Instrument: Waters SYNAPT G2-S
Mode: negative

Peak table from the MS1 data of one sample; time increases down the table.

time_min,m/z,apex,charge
3.78,625.135,1.4e3,1
3.78,668.127,1.4e3,-
3.78,885.226,8.4e2,-
3.78,573.047,7.0e2,-
3.78,339.989,6.7e2,-
3.78,502.980,6.5e2,-
3.78,131.050,6.1e2,-
3.78,229.017,5.5e2,-
3.78,204.506,4.8e2,-
3.78,248.095,4.5e2,-
3.78,354.943,4.3e2,-
3.78,547.049,3.3e2,-
3.78,244.154,2.8e2,-
3.78,287.992,2.3e2,-
3.78,349.163,2.2e2,-
3.80,674.144,2.1e3,1
3.80,336.147,1.9e3,1
3.80,271.061,1.6e3,-
3.80,567.036,1.4e3,-
3.80,464.063,1.0e3,-
3.80,259.996,7.5e2,-
3.80,191.019,7.4e2,-
3.80,465.057,6.7e2,-
3.80,666.135,4.9e2,-
3.80,323.057,4.7e2,-
3.80,636.178,4.2e2,-
3.80,469.071,3.9e2,-
3.80,355.949,2.9e2,-
3.80,647.120,2.6e2,-
3.80,361.130,2.0e2,-
3.82,272.053,2.5e3,-
3.82,379.210,2.5e3,1
3.82,547.141,1.6e3,1
3.82,193.035,1.4e3,-
3.82,253.118,1.1e3,-
3.82,334.022,1.1e3,-
3.82,271.118,8.8e2,-
3.82,385.982,5.1e2,-
3.82,262.025,3.8e2,-
3.82,381.155,3.5e2,-
